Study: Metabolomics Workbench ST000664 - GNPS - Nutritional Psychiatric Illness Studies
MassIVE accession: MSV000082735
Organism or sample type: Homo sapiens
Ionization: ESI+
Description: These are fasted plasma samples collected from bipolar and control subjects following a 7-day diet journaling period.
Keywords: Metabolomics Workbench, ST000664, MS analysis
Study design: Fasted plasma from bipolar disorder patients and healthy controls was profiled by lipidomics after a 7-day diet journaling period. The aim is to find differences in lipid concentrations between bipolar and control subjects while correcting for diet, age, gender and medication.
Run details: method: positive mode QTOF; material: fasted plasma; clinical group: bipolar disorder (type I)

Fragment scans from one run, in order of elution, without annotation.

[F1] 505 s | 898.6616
655.6149[15]
715.6036[24]
779.6044[61]
837.6714[26]
838.6776[452]
839.5873[163]
840.6462[16]
898.6587[999]

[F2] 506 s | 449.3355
59.0627[999]
195.0338[310]
196.0423[239]
410.3334[184]
419.3224[140]
419.3412[432]
419.3549[140]
428.3192[188]
428.3469[235]
449.3408[915]

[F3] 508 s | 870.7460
59.0631[19]
184.0732[49]
614.6269[14]
632.6329[53]
794.6808[105]
812.6115[290]
812.6829[43]
837.6975[14]
867.9754[16]
870.7429[999]

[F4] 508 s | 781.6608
59.0624[76]
598.4919[67]
619.5139[36]
721.5660[51]
721.5862[107]
722.4687[100]
722.4998[51]
722.5340[45]
725.5626[26]
781.6602[999]

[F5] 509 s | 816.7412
125.0002[32]
184.0736[999]
185.0766[272]
758.5661[64]
798.6893[111]
814.0753[65]

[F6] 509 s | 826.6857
184.0746[326]
654.6176[161]
778.6042[274]
815.6964[999]
816.7018[57]

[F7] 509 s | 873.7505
184.0737[157]
815.6962[999]
873.7465[144]

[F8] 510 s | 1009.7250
184.0731[115]
815.6960[999]
1009.7252[224]

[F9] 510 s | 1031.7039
654.6078[34]
778.6014[125]
837.6757[999]
1014.7843[61]
1031.7039[221]

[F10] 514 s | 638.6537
59.0636[181]
283.2658[39]
311.2961[62]
339.2897[228]
603.5305[395]
603.5634[34]
620.6184[63]
621.3026[32]
621.3233[98]
638.6508[999]

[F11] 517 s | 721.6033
59.0629[181]
184.0753[8]
264.2711[14]
451.2212[20]
580.5386[58]
586.5840[9]
604.6003[70]
622.6117[21]
719.2892[8]
721.6036[999]

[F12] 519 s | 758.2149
184.0738[134]
221.0832[31]
281.0516[138]
299.0637[23]
341.0179[69]
355.0693[55]
415.0360[59]
429.0875[95]
503.1061[123]
758.2180[999]

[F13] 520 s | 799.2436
59.0631[95]
184.0740[53]
217.0179[455]
393.0313[32]
411.0461[778]
587.0581[37]
605.0729[242]
781.0873[24]
799.2442[999]

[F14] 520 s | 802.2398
59.0644[68]
184.0732[999]
749.4552[48]
802.2422[650]

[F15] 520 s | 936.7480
184.0741[65]
838.6787[37]
851.6906[55]
878.6942[999]
936.7455[194]

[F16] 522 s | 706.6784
59.0625[116]
385.3427[37]
407.3095[23]
409.3311[25]
433.3334[10]
519.4426[12]
573.5005[10]
601.5118[11]
630.6137[34]
706.6769[999]

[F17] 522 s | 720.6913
59.0630[100]
184.0708[34]
184.0798[14]
369.3595[37]
579.5311[307]
644.6232[17]
644.6454[12]
720.6921[999]

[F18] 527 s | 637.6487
250.2522[75]
251.2559[54]
264.2689[186]
265.2722[163]
601.6118[110]
619.6196[999]

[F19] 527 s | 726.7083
59.0622[72]
59.0669[34]
175.1133[29]
370.3588[139]
453.3518[71]
495.4395[280]
523.4802[178]
668.6218[344]
709.5700[30]
726.7043[999]

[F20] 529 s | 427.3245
148.8866[23]
162.9479[120]
232.9892[53]
262.9892[68]
264.2683[113]
324.3238[57]
337.8692[77]
344.9806[69]
418.3214[231]
427.3296[999]

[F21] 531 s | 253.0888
59.0633[435]
116.9685[701]
134.9787[58]
195.0365[999]
253.0896[110]

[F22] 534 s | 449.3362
59.0626[646]
195.0355[193]
196.0375[67]
253.0816[67]
255.1028[68]
255.1535[51]
419.3184[87]
431.0197[44]
432.3510[88]
449.3337[999]

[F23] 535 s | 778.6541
221.0485[100]
237.0461[60]
473.3268[182]
491.3355[88]
547.4756[178]
575.5035[98]
725.6266[39]
743.6161[750]
761.6312[143]
778.6507[999]

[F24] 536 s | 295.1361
116.9679[442]
134.9801[52]
195.0356[841]
237.0828[999]

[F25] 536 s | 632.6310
252.2682[48]
264.2686[488]
282.2791[84]
368.3888[16]
602.6242[28]
614.6198[111]
632.6299[999]

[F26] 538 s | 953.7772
59.0635[25]
185.0763[8]
672.6245[26]
673.6058[15]
673.6461[15]
758.5690[23]
759.5696[125]
759.5950[20]
950.7171[13]
953.7876[999]

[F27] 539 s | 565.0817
195.0363[197]
268.9494[35]
310.9943[62]
329.0046[130]
371.0547[999]
565.0880[81]

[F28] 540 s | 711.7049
59.0620[120]
60.0677[14]
264.2644[22]
411.3367[20]
437.3633[73]
578.5163[48]
632.6225[47]
632.6432[79]
650.6393[22]
711.7028[999]

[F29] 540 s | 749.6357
59.0626[109]
264.2685[195]
432.3470[71]
433.3580[92]
614.6151[86]
632.6247[999]
650.6400[252]

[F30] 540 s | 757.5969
184.0723[32]
672.6212[999]
675.6287[31]
695.6062[162]
757.5938[534]

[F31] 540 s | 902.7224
59.0629[64]
184.0728[30]
195.0354[195]
253.0890[848]
605.4739[26]
672.6190[32]
708.6965[140]
843.6183[103]
844.6593[27]
902.7166[999]

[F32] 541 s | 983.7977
307.2981[53]
427.3566[44]
429.3699[187]
445.3661[999]
485.4104[39]
503.4188[130]
789.6169[38]
983.7993[874]

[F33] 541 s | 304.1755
69.0387[131]
69.0776[33]
91.0568[30]
98.9770[63]
113.0613[999]
199.1756[45]
287.1353[41]
287.1528[122]
304.1784[346]

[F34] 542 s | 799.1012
217.0190[575]
411.0473[999]
587.0643[60]
605.0729[345]
799.1006[197]

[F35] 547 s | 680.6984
59.0630[168]
369.3510[694]
495.2625[210]
551.3275[248]
607.3898[366]
635.6469[125]
645.5626[350]
647.4417[125]
663.4487[959]
680.6995[999]

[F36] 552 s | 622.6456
268.2999[167]
282.3164[25]
286.3113[31]
354.3707[90]
371.0475[19]
604.5739[10]
604.6353[260]
605.3469[10]
605.6203[29]
622.6428[999]

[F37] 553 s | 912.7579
575.5024[45]
599.4965[117]
599.5180[64]
601.5168[68]
613.4815[84]
615.4973[376]
617.5126[69]
877.7274[64]
895.7359[249]
912.7520[999]

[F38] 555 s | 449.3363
59.0626[999]
116.9671[37]
195.0340[375]
196.0341[96]
253.0857[82]
255.0135[218]
255.0992[218]
387.0800[67]
449.3364[950]

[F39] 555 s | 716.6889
59.0634[474]
716.6904[999]

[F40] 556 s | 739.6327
59.0629[47]
440.3801[67]
441.3858[103]
520.4471[93]
521.4438[185]
522.4442[123]
550.4694[32]
680.6168[346]
681.6258[173]
739.6414[999]

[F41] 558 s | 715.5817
59.0626[210]
195.0369[9]
411.3496[6]
433.3320[13]
437.3607[13]
459.3332[7]
599.5007[17]
638.1411[12]
715.5786[999]

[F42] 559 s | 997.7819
427.3529[44]
429.3702[534]
430.3801[232]
445.3647[295]
488.4147[37]
488.4366[67]
503.4068[48]
937.5650[61]
937.6075[37]
997.7740[999]

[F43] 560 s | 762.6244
463.3774[237]
465.3922[323]
491.4094[75]
519.4387[58]
545.4564[99]
573.4822[84]
601.5189[246]
680.6172[999]
702.6013[72]
745.6310[65]

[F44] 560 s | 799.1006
217.0180[515]
393.0369[33]
411.0475[999]
587.0643[33]
605.0709[320]
799.0999[184]

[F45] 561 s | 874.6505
217.0180[470]
680.6174[999]
874.6453[995]

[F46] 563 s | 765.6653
59.0634[43]
580.5366[67]
680.6184[999]
683.6269[32]
703.6038[98]
765.6661[572]

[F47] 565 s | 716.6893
59.0633[263]
716.6902[999]

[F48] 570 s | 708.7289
59.0618[140]
295.2257[240]
367.3378[216]
369.3538[580]
593.5461[120]
663.5651[159]
673.5953[341]
690.7010[129]
691.5923[291]
708.7220[999]

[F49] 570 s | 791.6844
59.0611[67]
184.0730[65]
493.4122[40]
496.4342[67]
549.4795[53]
575.4812[76]
604.5228[37]
606.5571[45]
774.6751[34]
791.6853[999]

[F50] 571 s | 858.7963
195.0358[117]
547.4704[999]
549.4858[954]
573.4863[94]
575.5003[491]
599.5100[71]
601.5175[62]
763.5047[54]
823.6852[67]
841.6898[428]

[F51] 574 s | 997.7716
403.3665[60]
429.3702[265]
445.3653[922]
446.3725[276]
485.4062[60]
503.4142[75]
915.7130[98]
923.7508[58]
939.7172[120]
997.7849[999]

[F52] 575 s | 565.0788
195.0355[239]
310.9965[37]
329.0083[129]
371.0530[999]

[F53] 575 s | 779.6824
59.0629[145]
221.0468[14]
474.3283[20]
714.5641[10]
726.6140[20]
744.6207[108]
744.6482[15]
762.6270[29]
769.6285[31]
779.6805[999]

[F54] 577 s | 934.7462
59.0627[10]
337.2683[18]
339.2883[15]
613.4804[44]
615.4903[14]
623.4988[320]
625.5147[124]
649.5076[20]
917.7088[100]
934.7424[999]

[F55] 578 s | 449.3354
59.0635[688]
195.0377[68]
254.0929[116]
410.3281[74]
449.3370[999]

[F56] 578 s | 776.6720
264.2687[181]
479.4066[99]
502.4971[177]
503.4046[173]
505.4256[65]
547.4729[48]
575.4979[516]
577.5173[48]
758.7349[712]
776.6680[999]

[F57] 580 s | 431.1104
116.9684[144]
134.9807[37]
195.0356[673]
237.0836[999]
431.1144[68]

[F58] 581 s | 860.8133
59.0627[34]
547.4667[49]
549.4844[999]
573.4840[108]
575.4974[512]
587.4617[38]
601.5171[254]
603.5331[91]
843.7043[190]

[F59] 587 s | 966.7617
429.3715[360]
430.3747[312]
445.3644[81]
446.3689[51]
621.4846[71]
645.4800[25]
647.5010[24]
772.6366[32]
890.7169[16]
966.7632[999]

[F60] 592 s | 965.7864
217.0160[67]
429.3726[901]
430.3852[56]
445.3639[176]
771.6396[999]
847.6336[49]
899.7042[41]
965.7870[937]

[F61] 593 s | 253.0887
59.0632[392]
116.9686[630]
134.9789[58]
195.0364[999]
253.0891[108]

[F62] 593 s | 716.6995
59.0629[112]
184.0736[15]
699.6014[156]
716.7017[999]

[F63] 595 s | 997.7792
195.0366[223]
196.0392[55]
429.3708[999]
445.3677[96]

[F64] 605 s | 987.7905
59.0634[78]
195.0380[40]
237.0829[197]
575.5059[38]
599.4901[37]
902.7250[999]
928.6588[38]

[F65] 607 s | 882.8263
561.4830[668]
563.5033[292]
584.5714[122]
585.4828[155]
623.4977[181]
625.5151[124]
800.6780[731]
864.8044[999]
865.7174[432]
875.7036[133]

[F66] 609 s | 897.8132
575.5020[181]
576.5063[301]
597.4871[272]
598.4903[518]
599.5020[635]
600.5044[999]
601.5182[323]
602.5208[601]
624.5054[136]
880.7437[897]

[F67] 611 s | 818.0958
184.0741[999]
518.5249[633]
519.4332[408]
545.4548[780]
547.4865[475]
551.5070[384]
575.4994[573]
577.5181[688]
759.5677[573]
800.7891[506]

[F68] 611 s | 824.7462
524.4691[79]
525.4747[93]
526.4796[87]
549.4766[95]
550.4834[112]
551.4868[109]
577.5057[57]
578.5090[86]
579.5163[89]
824.7462[999]

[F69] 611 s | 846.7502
263.2371[138]
547.4671[755]
549.4830[999]
573.4828[870]
575.4981[817]
577.5137[97]
601.5137[808]
811.7114[99]
829.7217[482]
846.7456[581]

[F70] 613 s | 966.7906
59.0628[32]
429.3697[153]
430.3771[203]
431.3806[53]
445.3668[49]
446.3713[42]
488.4326[73]
489.4330[89]
577.5144[54]
966.7971[999]

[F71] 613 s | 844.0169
184.0735[999]
523.4587[383]
547.4561[979]
551.4983[295]
571.4596[640]
571.4838[520]
575.5084[743]
577.5181[613]
599.4748[410]
785.5734[516]

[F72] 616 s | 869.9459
184.0798[392]
523.4739[849]
535.4766[764]
552.5184[388]
563.4985[784]
587.5772[300]
596.4833[403]
811.5861[705]
811.6199[999]
852.7212[362]

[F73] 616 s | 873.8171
573.4860[320]
574.4890[473]
575.4991[834]
576.5026[999]
577.5167[252]
578.5188[360]
599.4993[663]
600.5032[911]
602.5185[351]
856.7416[956]

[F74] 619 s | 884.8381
264.2687[141]
563.4993[335]
586.5906[178]
587.5002[167]
599.4980[135]
604.5988[123]
611.4955[82]
866.8246[999]
867.7446[150]
877.7177[109]

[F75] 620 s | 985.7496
827.7003[130]
903.7344[999]

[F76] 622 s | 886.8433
575.4980[76]
587.5006[452]
589.5155[999]
591.5295[91]
599.4999[517]
601.5154[392]
603.5303[52]
613.5158[93]
868.8434[72]
869.7540[361]

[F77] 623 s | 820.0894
520.5432[215]
521.4554[531]
522.4479[388]
523.4619[826]
547.4628[999]
549.4945[412]
574.4944[181]
575.5092[851]
577.5158[302]
802.7980[569]

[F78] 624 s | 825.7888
524.4730[333]
525.4772[552]
526.4807[333]
550.4891[541]
551.4923[999]
552.4965[933]
553.5081[283]
554.5112[227]
579.5226[440]
580.5264[419]

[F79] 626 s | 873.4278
551.5005[417]
552.5024[444]
573.4854[184]
574.4875[237]
575.4999[999]
576.5016[970]
577.5143[246]
599.5045[673]
600.5040[952]
856.7431[516]

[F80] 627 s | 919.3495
612.8809[68]
613.8873[720]
614.8906[999]
615.8950[98]
919.3468[951]

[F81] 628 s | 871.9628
571.4775[449]
572.5677[999]
574.4791[325]
574.5120[250]
574.5853[275]
574.6000[400]
575.5045[558]
576.4904[326]
598.4802[409]
599.4936[563]

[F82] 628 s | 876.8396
575.4991[401]
576.5024[874]
577.5063[968]
578.5171[844]
579.5205[821]
601.5153[374]
602.5179[940]
603.5206[999]
605.5369[107]
859.7605[376]

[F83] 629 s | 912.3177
601.5120[55]
603.5269[50]
607.8487[242]
608.8552[296]
609.8627[249]
610.8690[195]
611.8739[129]
612.8760[100]
894.8544[172]
912.3070[999]

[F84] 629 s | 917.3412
611.8771[140]
612.8812[999]
613.8885[704]
614.8908[80]
917.3384[964]

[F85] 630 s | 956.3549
59.0630[57]
100.1125[30]
575.4978[8]
601.5119[9]
602.5135[6]
920.9080[7]
938.8802[7]
939.8444[8]
953.7739[7]
956.3550[999]

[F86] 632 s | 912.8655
264.2684[135]
591.5314[263]
608.8579[60]
609.8632[56]
610.8677[44]
613.5143[64]
614.6203[176]
625.5161[66]
894.8577[999]
895.7690[74]

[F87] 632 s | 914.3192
608.8592[29]
609.8638[308]
610.8701[342]
611.8763[247]
612.8832[150]
613.8884[57]
617.5438[12]
895.8613[65]
896.8588[17]
914.3231[999]

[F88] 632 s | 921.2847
577.5149[56]
613.8898[185]
614.8922[562]
615.8965[999]
616.8961[876]

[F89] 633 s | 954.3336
604.5397[106]
630.5519[83]
653.5409[73]
654.5515[256]
655.5583[77]
656.5507[80]
680.5642[92]
760.5815[203]
936.7999[199]
954.3387[999]

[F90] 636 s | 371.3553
116.9700[171]
148.1167[45]
162.1365[35]
195.0365[311]
268.2648[67]
275.2645[28]
329.0117[156]
353.0544[29]
354.3541[32]
371.3573[999]

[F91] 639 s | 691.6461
161.1327[30]
369.3510[782]
370.3547[999]

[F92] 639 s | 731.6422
59.0632[298]
184.0733[50]
257.2362[43]
288.2861[11]
369.3546[142]
370.3568[119]
410.3740[41]
731.6399[999]

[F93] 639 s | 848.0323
548.4864[209]
549.4826[316]
550.4867[364]
551.5009[585]
574.4869[324]
574.5197[217]
574.5890[383]
575.4971[999]
576.5153[282]
577.5220[226]

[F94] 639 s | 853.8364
551.4987[110]
552.5046[332]
553.5074[545]
554.5101[401]
577.5139[113]
578.5202[501]
579.5238[999]
580.5272[831]

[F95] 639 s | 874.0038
574.5835[464]
575.5046[875]
576.5020[999]
577.5159[338]
578.5252[317]
579.5244[189]
580.5300[199]
600.5081[683]
601.5177[346]
856.7471[287]

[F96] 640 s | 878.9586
576.5045[193]
577.5131[621]
578.5176[982]
579.5205[999]
580.5333[193]
581.5377[199]
603.5312[313]
604.5339[786]
605.5369[845]
861.7762[125]

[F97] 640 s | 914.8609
264.2677[138]
591.5231[47]
601.5157[151]
603.5350[73]
614.6183[199]
615.5314[184]
617.5472[139]
881.7515[100]
896.8731[999]
897.7789[61]

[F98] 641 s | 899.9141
369.3536[999]
577.5212[675]
578.5225[564]
600.4825[333]
600.5917[396]
601.5172[380]
602.5189[497]
625.5241[394]
882.7855[360]
882.8734[504]

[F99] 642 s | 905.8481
601.5154[56]
602.5214[172]
603.5256[477]
604.5327[735]
605.5394[999]
606.5439[865]
607.5539[324]
608.5563[258]
632.5630[55]
888.7922[153]

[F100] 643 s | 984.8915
83.0882[10]
100.1126[74]
577.5173[6]
603.5624[10]
604.5330[34]
984.8847[999]

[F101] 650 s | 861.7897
562.5250[134]
563.5370[158]
564.5406[288]
577.5154[167]
579.5325[292]
587.5362[130]
588.5408[286]
605.5466[162]
844.7813[135]
861.7980[999]

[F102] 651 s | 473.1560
116.9679[151]
134.9789[36]
195.0368[690]
237.0838[999]
279.0962[98]

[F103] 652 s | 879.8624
552.5043[34]
577.5168[680]
578.5198[903]
579.5314[705]
580.5342[903]
605.5474[696]
606.5507[999]
608.5653[33]
862.7895[70]
876.9914[63]

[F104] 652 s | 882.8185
578.5203[75]
579.5259[126]
580.5301[177]
581.5363[153]
582.5422[119]
606.5495[71]
607.5555[107]
608.5599[146]
609.5589[108]
882.8217[999]

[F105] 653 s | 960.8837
415.3540[68]
441.3701[38]
645.5197[151]
673.5151[163]
737.6415[999]
943.8058[533]

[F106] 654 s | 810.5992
184.0739[130]
369.3501[15]
537.5214[351]
551.5027[62]
565.5557[15]
627.5211[12]
750.5652[27]
751.5615[12]
793.7527[20]
810.5966[999]

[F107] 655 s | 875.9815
575.5027[417]
576.5048[900]
577.5168[552]
578.5214[854]
601.5172[417]
602.5217[999]
602.6275[36]
603.5323[115]
604.5369[84]
858.7572[187]

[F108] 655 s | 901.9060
599.5010[54]
600.5086[132]
601.5187[465]
602.5206[999]
602.6259[411]
603.5313[302]
604.5393[670]
628.5436[73]
884.7776[278]
884.8707[78]

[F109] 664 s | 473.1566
116.9681[115]
195.0360[680]
237.0836[999]
279.0912[106]
473.1570[133]

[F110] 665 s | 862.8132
561.5201[48]
563.5373[682]
565.5535[284]
575.4988[95]
577.5162[152]
589.5513[999]
591.5771[61]
603.5297[61]
845.7919[175]
862.8152[879]

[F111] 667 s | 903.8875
601.5114[79]
602.5178[181]
602.6088[31]
603.4966[36]
603.5345[360]
604.5358[999]
605.5582[99]
606.5469[205]
630.5666[55]
886.7669[43]

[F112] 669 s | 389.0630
116.9686[270]
134.9784[40]
195.0362[999]
371.0539[204]
389.0671[57]

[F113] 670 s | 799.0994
217.0179[504]
411.0454[999]
587.0594[36]
605.0737[270]
799.0994[164]

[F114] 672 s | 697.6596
59.0633[325]
161.1329[32]
244.2093[22]
397.3829[498]
398.3847[680]
580.5345[21]
582.5452[100]
697.6600[999]

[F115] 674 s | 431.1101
116.9687[163]
134.9792[39]
195.0361[699]
237.0833[999]
431.1126[67]

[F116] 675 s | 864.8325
563.5344[184]
565.5518[654]
577.5170[182]
579.5323[44]
591.5681[999]
605.5491[39]
619.5996[46]
847.8130[167]
864.8317[717]

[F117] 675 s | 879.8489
59.0633[46]
184.0740[44]
577.5146[341]
578.5203[990]
579.5348[620]
580.5377[878]
597.4814[66]
605.5435[333]
605.5768[49]
606.5483[999]

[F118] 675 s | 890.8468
575.5026[83]
589.5530[104]
591.5674[911]
593.5848[431]
603.5294[94]
617.5865[688]
619.5995[103]
645.6207[76]
873.8227[137]
890.8458[999]
